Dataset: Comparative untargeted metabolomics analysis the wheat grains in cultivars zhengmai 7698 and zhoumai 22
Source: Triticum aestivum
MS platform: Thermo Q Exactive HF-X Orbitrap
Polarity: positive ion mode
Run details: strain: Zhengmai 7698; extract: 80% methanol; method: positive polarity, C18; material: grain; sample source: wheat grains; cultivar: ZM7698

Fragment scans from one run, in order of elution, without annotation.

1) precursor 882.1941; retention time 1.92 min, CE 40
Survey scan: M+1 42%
[300.9510 [1.00]; 301.0073 [0.29]; 525.4455 [0.27]; 709.5771 [0.27]]

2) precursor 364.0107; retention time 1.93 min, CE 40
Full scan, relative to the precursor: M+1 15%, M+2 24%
[203.0528 [1.00]; 185.0422 [0.37]; 152.0566 [0.29]; 260.9836 [0.19]; 288.9790 [0.14]; 215.9070 [0.10]; 232.9888 [0.09]; 215.8811 [0.06]; 364.0100 [0.05]; 149.9520 [0.04]; 350.0598 [0.04]; 300.9732 [0.03]; 131.9416 [0.03]; 216.9944 [0.03]; 186.9841 [0.03]; 97.0289 [0.03]; 346.0396 [0.02]; 84.0449 [0.02]; 171.9725 [0.02]; 72.9377 [0.02]; 214.9782 [0.02]; 330.0202 [0.02]]

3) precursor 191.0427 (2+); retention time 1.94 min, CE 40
[148.0756 [1.00]; 130.9791 [0.73]; 162.9689 [0.42]; 114.9844 [0.41]; 177.9565 [0.38]; 176.9846 [0.36]; 148.9896 [0.31]; 144.9584 [0.31]; 145.9667 [0.27]; 116.9636 [0.26]; 158.9742 [0.25]; 132.9950 [0.21]; 90.9482 [0.20]; 163.9771 [0.19]; 72.9378 [0.17]; 70.9585 [0.17]; 145.0647 [0.16]; 100.9687 [0.16]; 149.9614 [0.15]; 98.9758 [0.14]; 105.9352 [0.14]; 132.9587 [0.11]]

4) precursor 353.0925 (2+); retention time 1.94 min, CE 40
[272.0655 [1.00]; 353.0926 [0.99]; 191.0389 [0.37]; 182.0338 [0.33]; 263.0610 [0.27]; 272.5665 [0.21]; 200.0437 [0.17]; 219.2139 [0.16]; 85.0292 [0.16]; 201.0069 [0.14]; 219.0171 [0.14]; 97.0291 [0.13]; 127.0391 [0.12]; 170.9973 [0.12]; 158.9973 [0.12]; 182.9976 [0.11]; 261.0288 [0.10]; 57.0342 [0.10]; 73.0291 [0.09]; 69.0341 [0.09]; 131.0178 [0.07]; 146.0235 [0.07]]

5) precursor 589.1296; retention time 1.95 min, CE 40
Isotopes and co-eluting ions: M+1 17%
[423.0815 [1.00]; 277.0017 [0.76]; 261.0268 [0.56]; 170.9971 [0.46]; 321.0493 [0.45]; 186.9695 [0.37]; 201.0078 [0.36]; 98.9760 [0.33]; 279.0375 [0.33]; 337.0216 [0.27]; 307.0096 [0.27]; 219.0186 [0.26]; 198.9694 [0.25]; 132.9582 [0.24]; 300.9605 [0.24]; 210.9692 [0.22]; 216.9803 [0.22]; 158.9971 [0.22]; 234.9891 [0.21]; 110.9757 [0.21]; 174.9696 [0.19]; 543.1233 [0.18]]

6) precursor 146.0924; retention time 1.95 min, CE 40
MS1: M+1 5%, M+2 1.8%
[57.0654 [1.00]; 66.7754 [0.98]; 85.0069 [0.96]; 51.8536 [0.80]]

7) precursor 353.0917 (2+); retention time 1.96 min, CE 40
[353.0928 [1.00]; 272.0654 [0.95]; 191.0392 [0.41]; 182.0342 [0.41]; 263.0605 [0.29]; 272.5670 [0.20]; 219.8161 [0.18]; 57.0343 [0.16]; 219.0192 [0.16]; 85.0292 [0.16]; 200.0448 [0.13]; 170.9972 [0.12]; 158.9967 [0.12]; 182.9968 [0.12]; 201.0085 [0.12]; 73.0292 [0.11]; 97.0289 [0.11]; 127.0394 [0.10]; 98.9759 [0.09]; 261.0288 [0.09]; 146.0239 [0.08]; 140.0231 [0.08]]

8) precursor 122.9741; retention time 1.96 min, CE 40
[80.0499 [1.00]; 96.0447 [0.64]; 95.0492 [0.63]; 60.9391 [0.40]; 93.9360 [0.34]; 90.9036 [0.30]]

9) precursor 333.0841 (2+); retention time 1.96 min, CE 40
[333.0822 [1.00]; 123.0554 [0.59]; 136.0618 [0.57]; 153.0735 [0.25]; 152.0707 [0.24]; 242.0558 [0.17]; 236.0448 [0.17]; 171.0843 [0.16]; 97.0286 [0.15]; 215.5029 [0.13]; 215.4611 [0.12]; 170.0815 [0.11]; 252.0576 [0.11]; 98.9756 [0.10]; 108.0809 [0.10]; 124.0395 [0.10]; 109.0286 [0.09]; 182.0332 [0.09]; 69.0341 [0.09]; 85.0288 [0.09]; 428.0338 [0.08]; 263.0605 [0.08]]

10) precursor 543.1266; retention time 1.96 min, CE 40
[543.1317 [1.00]; 381.0792 [0.12]; 136.0613 [0.03]; 321.0488 [0.02]; 158.9969 [0.02]; 300.9775 [0.02]; 261.0284 [0.02]; 423.0767 [0.02]; 382.0202 [0.02]; 195.0081 [0.02]; 175.9140 [0.02]; 201.0088 [0.02]; 363.0672 [0.01]; 294.8495 [0.01]]

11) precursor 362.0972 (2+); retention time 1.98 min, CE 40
[258.9832 [1.00]; 281.0712 [0.99]; 191.0388 [0.54]; 380.0215 [0.51]; 85.0289 [0.51]; 344.0002 [0.48]; 272.0658 [0.44]; 286.9792 [0.36]; 200.0444 [0.31]; 127.0391 [0.30]; 212.9781 [0.28]; 145.0491 [0.23]; 143.9565 [0.23]; 217.0112 [0.23]; 69.0342 [0.22]; 182.0343 [0.22]; 158.9971 [0.21]; 97.0288 [0.20]; 217.0380 [0.20]; 362.0960 [0.20]; 281.5722 [0.20]; 261.0286 [0.18]]

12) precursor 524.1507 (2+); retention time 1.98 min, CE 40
[443.1237 [1.00]; 272.0658 [0.73]; 213.6396 [0.62]; 191.0392 [0.52]; 353.0916 [0.49]; 362.0961 [0.36]; 213.6037 [0.34]; 215.9185 [0.30]; 85.0290 [0.30]; 182.0346 [0.29]; 524.1487 [0.29]; 136.0620 [0.28]; 127.0394 [0.28]; 200.0454 [0.22]; 215.9391 [0.20]; 443.6258 [0.20]; 182.0824 [0.20]; 350.0592 [0.20]; 215.8979 [0.19]; 300.9506 [0.18]; 146.0235 [0.16]; 97.0286 [0.16]]

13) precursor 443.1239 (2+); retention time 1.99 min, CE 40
[272.0657 [1.00]; 277.0005 [0.49]; 362.0974 [0.48]; 191.0392 [0.39]; 182.0334 [0.22]; 85.0290 [0.21]; 217.0289 [0.20]; 307.0112 [0.19]; 272.5681 [0.19]; 200.0450 [0.17]; 234.9904 [0.16]; 198.9693 [0.16]; 127.0395 [0.16]; 443.1252 [0.14]; 397.0423 [0.13]; 281.0706 [0.13]; 97.0288 [0.11]; 261.0284 [0.11]; 170.9972 [0.11]; 146.0226 [0.10]; 73.0290 [0.09]; 69.0340 [0.09]]

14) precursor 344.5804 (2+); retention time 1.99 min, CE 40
[326.0795 [1.00]; 85.0291 [0.53]; 269.0594 [0.51]; 197.0382 [0.48]; 127.0395 [0.47]; 263.5541 [0.46]; 241.0644 [0.43]; 215.3107 [0.42]; 225.0699 [0.32]; 280.0744 [0.26]; 221.5935 [0.23]; 69.0340 [0.21]; 173.5229 [0.21]; 264.0783 [0.20]; 221.5726 [0.20]; 165.0658 [0.18]; 245.0500 [0.17]; 182.0813 [0.17]; 153.0660 [0.16]; 145.0490 [0.15]; 97.0285 [0.15]; 215.3473 [0.14]]

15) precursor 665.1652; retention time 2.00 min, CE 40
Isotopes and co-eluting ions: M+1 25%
[216.8215 [1.00]; 665.1703 [0.95]; 300.9642 [0.27]; 319.7556 [0.14]; 582.1363 [0.14]; 55.9151 [0.14]; 279.0449 [0.13]]

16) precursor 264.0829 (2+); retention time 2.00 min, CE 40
[122.0715 [1.00]; 144.0476 [0.25]; 245.0505 [0.20]; 218.0370 [0.17]; 85.0288 [0.15]; 191.9711 [0.14]; 155.0183 [0.12]; 183.0499 [0.12]; 72.9378 [0.11]; 127.0392 [0.10]; 97.0288 [0.09]; 174.0457 [0.08]; 208.8842 [0.08]; 185.0307 [0.07]; 69.0343 [0.06]; 305.0726 [0.06]; 55.9352 [0.06]; 73.0291 [0.06]; 245.9467 [0.06]; 81.0453 [0.05]; 173.0302 [0.05]; 143.0194 [0.05]]

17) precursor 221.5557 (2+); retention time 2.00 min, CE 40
[58.0658 [1.00]; 104.1073 [0.14]; 161.9609 [0.08]; 160.0757 [0.07]; 148.0758 [0.06]; 74.0606 [0.05]; 179.9708 [0.04]; 55.9351 [0.03]; 215.9110 [0.03]; 146.0599 [0.03]; 175.9768 [0.03]; 207.9672 [0.03]; 72.9379 [0.03]; 90.9482 [0.03]; 111.0805 [0.03]; 59.0692 [0.03]; 105.9349 [0.02]; 118.9427 [0.02]; 218.0395 [0.02]]

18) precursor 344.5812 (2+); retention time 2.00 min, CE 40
[326.0818 [1.00]; 197.0379 [0.83]; 269.0591 [0.60]; 85.0290 [0.56]; 241.0646 [0.56]; 225.0688 [0.48]; 263.5547 [0.45]; 127.0389 [0.39]; 300.9441 [0.38]; 300.9873 [0.36]; 280.0760 [0.32]; 153.0656 [0.28]; 145.0495 [0.25]; 173.5225 [0.24]; 238.9757 [0.23]; 245.0503 [0.23]; 182.0819 [0.22]; 165.0655 [0.22]; 62.4878 [0.22]; 97.0290 [0.21]; 301.0916 [0.20]; 223.0539 [0.19]]

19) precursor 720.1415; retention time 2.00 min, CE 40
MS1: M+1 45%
[300.9601 [1.00]; 375.2080 [0.26]; 323.8522 [0.24]; 111.9758 [0.24]; 178.0071 [0.20]]

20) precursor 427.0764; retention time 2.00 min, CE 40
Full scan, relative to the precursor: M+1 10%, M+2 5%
[261.0283 [1.00]; 98.9757 [0.71]; 201.0071 [0.57]; 427.0753 [0.56]; 321.0495 [0.48]; 219.0176 [0.41]; 170.9966 [0.40]; 110.9757 [0.34]; 158.9967 [0.31]; 182.9965 [0.31]; 279.0386 [0.29]; 243.0182 [0.28]; 136.0617 [0.26]; 189.0073 [0.17]; 291.0374 [0.16]; 128.9864 [0.16]; 265.0222 [0.15]; 143.0010 [0.15]; 116.9859 [0.13]; 237.0288 [0.12]; 381.0708 [0.12]; 144.9805 [0.11]]

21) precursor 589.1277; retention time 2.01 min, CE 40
[277.0009 [1.00]; 216.9269 [0.87]; 423.0804 [0.66]; 198.9687 [0.47]; 307.0112 [0.38]; 132.9584 [0.35]; 174.9698 [0.35]; 261.0287 [0.34]; 219.0180 [0.31]; 234.9913 [0.31]; 216.9795 [0.30]; 170.9968 [0.27]; 201.0078 [0.27]; 186.9697 [0.26]; 98.9757 [0.26]; 397.0410 [0.26]; 158.9741 [0.24]; 337.0201 [0.24]; 427.0156 [0.20]; 321.0487 [0.20]; 409.0058 [0.19]; 158.9974 [0.19]]

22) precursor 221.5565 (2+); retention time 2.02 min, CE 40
[58.0659 [1.00]; 104.1073 [0.13]; 161.9606 [0.07]; 160.0756 [0.06]; 148.0761 [0.06]; 74.0607 [0.05]; 179.9712 [0.05]; 207.9672 [0.03]; 217.6582 [0.03]; 72.9379 [0.03]; 146.0598 [0.03]; 90.9481 [0.03]; 175.9772 [0.03]; 149.9611 [0.02]]

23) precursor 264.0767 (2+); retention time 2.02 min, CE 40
[122.0715 [1.00]; 144.0478 [0.26]; 191.9716 [0.19]; 216.9054 [0.19]; 183.0504 [0.18]; 245.0506 [0.18]; 85.0289 [0.15]; 155.0193 [0.12]; 72.9378 [0.12]; 97.0289 [0.11]; 127.0391 [0.11]; 174.0449 [0.11]; 208.8839 [0.10]; 73.0289 [0.10]; 90.9482 [0.08]; 153.0400 [0.08]; 185.0300 [0.07]; 245.9453 [0.07]; 69.0341 [0.07]; 55.9351 [0.07]; 246.0524 [0.06]; 300.9724 [0.06]]

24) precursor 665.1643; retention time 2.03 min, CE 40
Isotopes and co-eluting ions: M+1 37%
[665.1663 [1.00]; 300.9559 [0.77]; 188.2195 [0.16]; 173.8645 [0.14]; 95.1207 [0.14]]

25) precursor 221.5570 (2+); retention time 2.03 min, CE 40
[58.0658 [1.00]; 104.1073 [0.14]; 161.9608 [0.08]; 148.0757 [0.07]; 160.0751 [0.06]; 74.0607 [0.04]; 90.9481 [0.03]; 55.9351 [0.03]; 179.9714 [0.03]; 175.9769 [0.03]; 72.9377 [0.03]; 59.0692 [0.03]; 219.7496 [0.03]; 111.0803 [0.02]; 207.9666 [0.02]; 135.9451 [0.02]]

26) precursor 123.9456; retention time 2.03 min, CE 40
[80.0500 [1.00]; 62.4179 [0.88]; 62.4209 [0.76]; 87.3335 [0.75]; 82.5177 [0.67]; 67.8977 [0.66]; 67.5641 [0.61]; 70.7151 [0.58]]

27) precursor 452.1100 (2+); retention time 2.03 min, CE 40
[85.0291 [1.00]; 214.1264 [0.87]; 127.0385 [0.63]; 214.0877 [0.59]; 145.0492 [0.54]; 279.0008 [0.39]; 221.5982 [0.38]; 221.5762 [0.36]; 300.9734 [0.32]; 281.0537 [0.26]; 214.1636 [0.25]; 339.0223 [0.24]; 69.0341 [0.21]; 221.2738 [0.20]; 334.5671 [0.18]; 93.9667 [0.18]; 142.3295 [0.17]; 214.0545 [0.17]; 901.8094 [0.17]; 73.0287 [0.16]; 91.6087 [0.16]; 201.2614 [0.16]]

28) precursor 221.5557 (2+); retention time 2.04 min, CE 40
[58.0659 [1.00]; 104.1074 [0.13]; 160.0756 [0.06]; 161.9609 [0.06]; 148.0757 [0.06]; 74.0606 [0.04]; 90.9483 [0.03]; 179.9705 [0.03]; 59.0693 [0.03]; 207.9670 [0.03]; 175.9767 [0.03]; 149.9611 [0.02]; 111.0806 [0.02]; 72.9378 [0.02]; 193.1591 [0.02]; 55.9351 [0.02]; 146.0605 [0.02]]

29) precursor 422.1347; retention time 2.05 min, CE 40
[215.0814 [1.00]; 300.9657 [0.28]; 422.1340 [0.25]; 142.0320 [0.24]; 179.0492 [0.24]; 76.0222 [0.17]; 124.9912 [0.13]; 143.0016 [0.12]; 84.0452 [0.12]; 330.0770 [0.11]; 244.0948 [0.11]; 170.0278 [0.08]]

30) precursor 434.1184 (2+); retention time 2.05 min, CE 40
[353.0912 [1.00]; 182.0334 [0.52]; 191.0388 [0.47]; 434.1174 [0.42]; 263.0601 [0.40]; 272.0649 [0.21]; 353.5943 [0.18]; 218.8331 [0.18]; 127.0390 [0.16]; 85.0286 [0.13]; 97.0284 [0.11]; 219.0181 [0.11]; 200.0447 [0.10]; 182.9967 [0.09]; 170.9961 [0.08]; 261.0282 [0.08]; 354.0942 [0.08]; 201.0072 [0.07]; 69.0340 [0.07]; 191.5406 [0.06]; 182.5361 [0.06]; 158.9967 [0.05]]

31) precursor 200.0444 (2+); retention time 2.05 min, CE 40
[141.0501 [1.00]; 164.1071 [0.50]; 140.0466 [0.28]; 156.0740 [0.27]; 122.0967 [0.17]; 182.1178 [0.16]; 136.1119 [0.15]; 96.0532 [0.14]; 124.0476 [0.13]; 183.9124 [0.12]; 98.9758 [0.12]; 216.0336 [0.11]; 85.0290 [0.10]; 170.9969 [0.09]; 146.0228 [0.09]; 110.9757 [0.08]; 182.0526 [0.08]; 142.0862 [0.07]; 189.0072 [0.06]; 95.0491 [0.06]; 191.0390 [0.06]; 201.9224 [0.06]]

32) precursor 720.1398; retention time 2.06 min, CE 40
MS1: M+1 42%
[215.8564 [1.00]; 300.9681 [0.31]; 279.0200 [0.11]; 405.8693 [0.10]; 85.9031 [0.08]]

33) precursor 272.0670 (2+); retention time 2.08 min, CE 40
[191.0390 [1.00]; 272.0651 [0.98]; 182.0337 [0.52]; 200.0443 [0.38]; 98.9758 [0.24]; 263.0606 [0.23]; 85.0290 [0.21]; 73.0291 [0.21]; 170.9970 [0.19]; 219.0179 [0.18]; 158.9965 [0.18]; 97.0289 [0.17]; 261.0280 [0.16]; 146.0234 [0.16]; 191.5409 [0.15]; 201.0071 [0.14]; 110.0126 [0.14]; 57.0343 [0.13]; 161.0282 [0.13]; 155.0282 [0.12]; 127.0391 [0.12]; 110.9757 [0.12]]

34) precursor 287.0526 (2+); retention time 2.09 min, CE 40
[287.0528 [1.00]; 206.0262 [0.65]; 85.0290 [0.43]; 216.7461 [0.23]; 127.0391 [0.22]; 69.0339 [0.21]; 197.0211 [0.20]; 98.9757 [0.20]; 97.0288 [0.19]; 291.0016 [0.19]; 216.7731 [0.18]; 143.0014 [0.16]; 174.0184 [0.15]; 119.0180 [0.14]; 81.0340 [0.14]; 73.0288 [0.13]; 145.0495 [0.12]; 200.0443 [0.12]; 300.9679 [0.11]; 158.9972 [0.10]; 267.0022 [0.10]; 124.9914 [0.10]]

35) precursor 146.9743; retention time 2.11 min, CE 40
[129.0183 [1.00]; 68.9977 [0.74]; 119.0494 [0.37]; 90.9481 [0.26]; 121.0986 [0.20]; 140.9060 [0.20]; 90.9544 [0.18]; 91.0850 [0.16]]

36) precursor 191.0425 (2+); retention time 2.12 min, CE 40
[148.0757 [1.00]; 130.9791 [0.79]; 177.9563 [0.42]; 176.9846 [0.41]; 114.9844 [0.40]; 148.9898 [0.28]; 158.9740 [0.26]; 145.9666 [0.24]; 132.9947 [0.22]; 70.9585 [0.19]; 163.9770 [0.18]; 163.0582 [0.17]; 162.9691 [0.16]; 90.9482 [0.16]; 144.9583 [0.16]; 145.0648 [0.15]; 105.9351 [0.13]; 72.9379 [0.13]; 56.9430 [0.12]; 149.9612 [0.12]; 163.0753 [0.11]; 116.9636 [0.10]]

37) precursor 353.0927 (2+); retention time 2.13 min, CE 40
[353.0907 [1.00]; 272.0652 [0.87]; 191.0384 [0.36]; 182.0336 [0.28]; 217.6945 [0.27]; 263.0602 [0.20]; 127.0383 [0.16]; 201.0069 [0.16]; 272.5664 [0.14]; 97.0288 [0.14]; 158.9969 [0.13]; 300.9572 [0.12]; 219.0181 [0.11]; 57.0340 [0.11]; 217.7203 [0.11]; 200.0446 [0.10]; 170.9965 [0.10]; 173.0219 [0.09]; 182.9965 [0.08]; 62.3688 [0.07]; 110.9756 [0.07]; 73.0290 [0.07]]

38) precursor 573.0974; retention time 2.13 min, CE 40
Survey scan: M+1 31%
[98.9759 [1.00]; 573.0956 [0.84]; 201.0085 [0.80]; 261.0282 [0.79]; 300.9713 [0.73]; 110.9758 [0.55]; 158.9967 [0.54]; 182.9973 [0.53]; 170.9970 [0.46]; 124.9908 [0.44]; 143.0017 [0.41]; 219.0185 [0.39]; 291.0027 [0.37]; 393.0376 [0.35]; 321.0485 [0.31]; 243.0184 [0.29]; 322.8548 [0.28]; 144.9052 [0.27]; 168.1562 [0.26]; 73.0065 [0.23]; 263.0920 [0.20]]

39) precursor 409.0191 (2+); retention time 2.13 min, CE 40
[229.0287 [1.00]; 391.0074 [0.74]; 214.5086 [0.61]; 409.0185 [0.43]; 163.0189 [0.36]; 161.0390 [0.31]; 319.0237 [0.30]; 214.5481 [0.26]; 221.5912 [0.25]; 203.0501 [0.24]; 221.5687 [0.23]; 235.0040 [0.23]; 301.0115 [0.23]; 231.0439 [0.21]; 216.9937 [0.20]; 187.0559 [0.18]; 213.0353 [0.17]; 300.9439 [0.17]; 300.9769 [0.15]; 188.9973 [0.15]; 326.0108 [0.12]; 121.3179 [0.12]]

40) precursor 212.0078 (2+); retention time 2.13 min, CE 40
[179.9999 [1.00]; 156.9971 [0.87]; 111.0023 [0.80]; 134.0047 [0.74]; 101.9973 [0.58]; 144.0075 [0.55]; 158.9957 [0.52]; 110.0605 [0.47]; 89.0076 [0.42]; 189.0049 [0.40]; 147.9914 [0.40]; 135.0019 [0.25]; 124.9998 [0.23]; 103.0390 [0.22]; 166.0027 [0.21]; 181.0498 [0.21]; 111.0916 [0.20]; 166.0867 [0.20]; 55.9353 [0.18]; 191.0026 [0.18]; 92.9922 [0.17]; 59.0497 [0.17]]

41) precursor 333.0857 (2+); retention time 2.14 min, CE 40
[333.0837 [1.00]; 152.0706 [0.25]; 315.1257 [0.21]; 153.0740 [0.20]; 108.0810 [0.20]; 236.0452 [0.18]; 242.0563 [0.16]; 109.0849 [0.14]; 136.0619 [0.14]; 123.0556 [0.13]; 215.5014 [0.13]; 252.0584 [0.12]; 97.0289 [0.11]; 98.9759 [0.09]; 215.4612 [0.08]; 158.9971 [0.08]; 221.5845 [0.08]; 182.0347 [0.07]; 219.0184 [0.07]; 85.0288 [0.07]; 221.6071 [0.06]; 127.0391 [0.06]]

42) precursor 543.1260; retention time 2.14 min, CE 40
[543.1322 [1.00]; 381.0774 [0.14]; 300.9763 [0.10]; 382.0178 [0.06]; 300.9419 [0.05]; 136.0607 [0.04]; 72.9377 [0.03]]

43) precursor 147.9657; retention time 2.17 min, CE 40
[62.4163 [1.00]; 84.9597 [0.57]; 74.4126 [0.56]; 52.6393 [0.46]]

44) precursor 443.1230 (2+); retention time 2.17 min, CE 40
[272.0655 [1.00]; 277.0008 [0.62]; 191.0391 [0.32]; 362.0981 [0.30]; 217.7562 [0.25]; 182.0340 [0.21]; 85.0286 [0.21]; 234.9904 [0.20]; 198.9698 [0.20]; 336.9857 [0.17]; 307.0111 [0.16]; 162.9697 [0.16]; 261.0286 [0.15]; 274.9851 [0.14]; 216.9802 [0.13]; 186.9692 [0.13]; 217.7822 [0.13]; 281.0716 [0.12]; 97.0286 [0.11]; 127.0388 [0.11]; 272.5684 [0.11]; 164.9488 [0.11]]

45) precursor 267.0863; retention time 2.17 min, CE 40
[136.0618 [1.00]; 177.0549 [0.06]; 253.8822 [0.03]; 143.0014 [0.03]; 153.0548 [0.02]; 248.9924 [0.02]; 122.0711 [0.02]; 124.9908 [0.02]; 180.8891 [0.02]; 207.0662 [0.01]; 208.8839 [0.01]; 267.0897 [0.01]; 84.9601 [0.01]; 182.9782 [0.01]; 197.8913 [0.01]; 98.9753 [0.01]; 161.0128 [0.01]; 56.9655 [0.01]; 226.8937 [0.01]; 147.0441 [0.01]; 176.9691 [0.01]]

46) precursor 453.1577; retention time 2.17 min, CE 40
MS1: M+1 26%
[453.1579 [1.00]; 300.9631 [0.04]; 426.8835 [0.03]; 294.0648 [0.03]; 291.1053 [0.03]; 287.2679 [0.02]]

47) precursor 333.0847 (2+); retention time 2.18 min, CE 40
[333.0826 [1.00]; 216.8549 [0.33]; 315.1252 [0.31]; 153.0746 [0.29]; 108.0813 [0.28]; 109.0844 [0.24]; 152.0706 [0.24]; 136.0620 [0.20]; 236.0439 [0.20]; 242.0550 [0.15]; 252.0575 [0.14]; 97.0287 [0.12]; 123.0552 [0.11]; 98.9757 [0.11]; 164.0240 [0.10]; 85.0288 [0.09]; 158.9736 [0.08]; 182.0348 [0.08]; 219.0180 [0.07]; 300.9747 [0.07]; 170.9959 [0.06]; 279.0399 [0.06]]

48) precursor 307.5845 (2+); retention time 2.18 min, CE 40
[179.0485 [1.00]; 76.0221 [0.92]; 162.0219 [0.56]; 84.0449 [0.50]; 233.0590 [0.31]; 130.0499 [0.30]; 116.0166 [0.23]; 144.0114 [0.16]; 142.0321 [0.14]; 58.9957 [0.06]; 245.0593 [0.06]; 170.0270 [0.06]; 291.0643 [0.05]; 215.0490 [0.04]; 187.0537 [0.04]; 231.0427 [0.03]; 86.9902 [0.03]; 132.9582 [0.03]; 212.0073 [0.03]; 290.0807 [0.03]; 177.0336 [0.03]; 355.0739 [0.02]]

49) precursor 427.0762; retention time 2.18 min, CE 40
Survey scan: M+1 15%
[261.0286 [1.00]; 215.9533 [0.75]; 98.9757 [0.70]; 201.0070 [0.68]; 427.0748 [0.66]; 321.0504 [0.53]; 136.0616 [0.40]; 219.0184 [0.36]; 182.9967 [0.36]; 279.0401 [0.33]; 243.0179 [0.31]; 170.9970 [0.27]; 110.9754 [0.25]; 158.9969 [0.25]; 306.9735 [0.21]; 291.0393 [0.20]; 116.9858 [0.18]; 189.0077 [0.17]; 143.0017 [0.15]; 128.9863 [0.15]; 300.9528 [0.13]; 132.9582 [0.12]]

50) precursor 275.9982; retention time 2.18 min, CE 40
[143.0016 [1.00]; 124.9910 [0.71]; 161.0121 [0.68]; 56.9655 [0.56]; 223.0125 [0.55]; 205.0020 [0.53]; 248.9914 [0.51]; 84.9602 [0.49]; 132.9585 [0.48]; 267.0024 [0.45]; 205.9873 [0.34]; 234.9901 [0.32]; 198.9689 [0.29]; 98.9756 [0.23]; 72.9378 [0.23]; 208.8837 [0.22]; 165.9925 [0.21]; 160.1330 [0.20]; 144.9809 [0.19]; 55.9351 [0.19]; 186.9923 [0.17]; 174.9689 [0.16]]

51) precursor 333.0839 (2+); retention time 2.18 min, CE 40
[333.0829 [1.00]; 108.0811 [0.40]; 152.0706 [0.33]; 153.0740 [0.32]; 315.1268 [0.32]; 109.0847 [0.30]; 236.0447 [0.23]; 136.0617 [0.22]; 218.4559 [0.22]; 97.0287 [0.17]; 242.0545 [0.13]; 123.0555 [0.13]; 85.0287 [0.10]; 98.9757 [0.10]; 171.0858 [0.09]; 252.0569 [0.08]; 263.0587 [0.08]; 158.9965 [0.08]; 182.0341 [0.08]; 69.0343 [0.07]; 158.9745 [0.07]; 136.0736 [0.07]]

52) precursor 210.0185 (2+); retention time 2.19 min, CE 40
[129.0182 [1.00]; 147.0288 [0.54]; 157.0132 [0.47]; 175.0238 [0.46]; 139.0025 [0.36]; 149.9608 [0.26]; 166.0479 [0.15]; 167.9716 [0.14]; 105.9350 [0.11]; 215.7987 [0.11]; 111.0079 [0.09]; 193.0350 [0.07]; 55.9352 [0.05]; 183.9129 [0.04]; 215.8245 [0.04]; 162.9695 [0.04]; 300.9529 [0.04]; 106.0266 [0.04]; 90.9482 [0.04]; 144.9978 [0.04]; 72.9377 [0.03]; 130.9804 [0.03]]

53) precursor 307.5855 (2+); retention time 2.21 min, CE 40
[179.0485 [1.00]; 76.0221 [0.96]; 84.0449 [0.59]; 162.0219 [0.59]; 130.0499 [0.37]; 233.0592 [0.29]; 116.0166 [0.25]; 144.0113 [0.18]; 142.0321 [0.14]; 58.9957 [0.08]; 245.0590 [0.07]; 170.0270 [0.06]; 231.0436 [0.05]; 291.0644 [0.05]; 355.0738 [0.05]; 215.0489 [0.05]; 177.0336 [0.04]; 132.9587 [0.04]; 212.0079 [0.04]; 215.9044 [0.03]; 187.0544 [0.03]; 86.9902 [0.03]]

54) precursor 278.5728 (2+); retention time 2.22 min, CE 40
[205.9873 [1.00]; 149.0235 [0.75]; 165.9926 [0.65]; 72.9377 [0.53]; 90.9482 [0.51]; 147.9816 [0.47]; 132.9583 [0.42]; 264.9643 [0.36]; 84.0450 [0.34]; 55.9352 [0.31]; 130.0500 [0.30]; 215.9365 [0.26]; 130.9791 [0.26]; 231.9663 [0.22]; 259.9613 [0.22]; 150.9689 [0.22]; 129.9716 [0.22]; 160.9532 [0.22]; 89.9404 [0.21]; 236.9902 [0.20]; 187.9771 [0.20]; 202.9643 [0.20]]

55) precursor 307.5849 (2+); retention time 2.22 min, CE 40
[179.0486 [1.00]; 76.0222 [0.93]; 84.0450 [0.62]; 162.0220 [0.60]; 130.0500 [0.39]; 233.0591 [0.29]; 116.0167 [0.24]; 144.0114 [0.18]; 142.0322 [0.13]; 58.9958 [0.07]; 177.0332 [0.06]; 231.0440 [0.06]; 170.0276 [0.05]; 245.0592 [0.05]; 291.0657 [0.05]; 355.0749 [0.05]; 216.8197 [0.04]; 187.0534 [0.04]; 215.0491 [0.03]; 131.0453 [0.03]; 132.9581 [0.03]; 235.0211 [0.03]]

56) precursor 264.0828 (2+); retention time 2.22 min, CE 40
[122.0715 [1.00]; 191.9718 [0.97]; 72.9378 [0.50]; 215.1938 [0.39]; 90.9483 [0.32]; 245.9461 [0.32]; 231.9682 [0.21]; 144.0485 [0.20]; 217.9525 [0.20]; 208.8843 [0.20]; 55.9352 [0.19]; 165.9929 [0.19]; 132.9588 [0.19]; 215.2206 [0.18]; 245.0518 [0.18]; 174.0456 [0.17]; 89.9407 [0.17]; 71.9300 [0.16]; 85.0291 [0.15]; 173.9620 [0.15]; 300.9748 [0.14]; 202.9646 [0.14]]

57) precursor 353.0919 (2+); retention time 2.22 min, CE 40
[353.0894 [1.00]; 272.0655 [0.84]; 215.1813 [0.23]; 182.0344 [0.23]; 173.0218 [0.21]; 191.0398 [0.19]; 221.5974 [0.19]; 215.2198 [0.18]; 263.0612 [0.16]; 221.5751 [0.13]; 300.9598 [0.12]; 85.0294 [0.11]; 201.0093 [0.11]; 219.0184 [0.11]; 272.5670 [0.10]; 73.0292 [0.10]; 97.0290 [0.09]; 127.0392 [0.09]; 215.1414 [0.08]; 145.0500 [0.07]; 367.1212 [0.07]; 286.8582 [0.07]]

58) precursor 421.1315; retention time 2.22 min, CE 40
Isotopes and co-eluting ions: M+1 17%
[421.1313 [1.00]; 214.9935 [0.17]; 215.0200 [0.15]; 300.9511 [0.07]; 300.9870 [0.05]; 208.8839 [0.04]; 259.0787 [0.04]; 180.8890 [0.03]; 72.9380 [0.03]; 156.9251 [0.03]; 84.9300 [0.03]; 55.9826 [0.03]; 228.0784 [0.03]; 69.8946 [0.02]]

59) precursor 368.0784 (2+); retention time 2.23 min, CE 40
[272.0650 [1.00]; 215.6574 [0.45]; 191.0393 [0.34]; 272.5673 [0.19]; 182.0340 [0.14]; 146.0229 [0.11]; 200.0437 [0.10]; 300.9502 [0.09]; 300.9869 [0.08]; 261.0292 [0.08]; 85.0287 [0.08]; 263.0595 [0.07]; 127.0392 [0.07]; 170.9973 [0.07]; 73.0290 [0.06]; 69.0339 [0.06]; 224.9865 [0.05]; 155.0273 [0.05]; 62.3893 [0.05]; 97.0284 [0.05]; 721.2797 [0.05]; 556.2549 [0.05]]

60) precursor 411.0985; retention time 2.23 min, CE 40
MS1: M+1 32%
[245.0508 [1.00]; 217.7710 [0.74]; 185.0304 [0.30]; 143.0192 [0.22]; 161.0297 [0.22]; 155.0191 [0.19]; 167.0195 [0.17]; 300.9709 [0.16]; 365.0923 [0.14]; 236.9927 [0.13]; 147.0146 [0.12]; 275.0598 [0.11]; 246.0520 [0.11]; 305.0714 [0.10]; 70.1040 [0.10]; 353.0536 [0.09]]

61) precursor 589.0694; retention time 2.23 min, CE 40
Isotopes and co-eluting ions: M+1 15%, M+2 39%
[277.0009 [1.00]; 216.8455 [0.67]; 132.9583 [0.50]; 198.9679 [0.41]; 186.9688 [0.38]; 174.9691 [0.37]; 337.0204 [0.34]; 234.9899 [0.29]; 216.9796 [0.29]; 307.0113 [0.28]; 423.0779 [0.26]; 300.9632 [0.24]; 144.9582 [0.23]; 216.8200 [0.21]; 397.0417 [0.20]; 306.9739 [0.19]; 210.9688 [0.17]; 158.9742 [0.17]; 409.0039 [0.13]; 427.0192 [0.13]; 200.9860 [0.11]; 184.9908 [0.11]]

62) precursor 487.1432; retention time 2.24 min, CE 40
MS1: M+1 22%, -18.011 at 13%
[487.1423 [1.00]; 219.2167 [0.20]; 262.7684 [0.04]; 407.6541 [0.04]; 334.3264 [0.04]; 296.9110 [0.03]; 88.9364 [0.03]]

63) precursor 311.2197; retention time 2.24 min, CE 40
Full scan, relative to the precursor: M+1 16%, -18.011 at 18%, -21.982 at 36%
[311.2191 [1.00]; 300.9613 [0.12]; 72.9378 [0.07]; 121.0641 [0.06]; 55.9351 [0.05]; 124.1464 [0.04]; 84.9600 [0.04]]
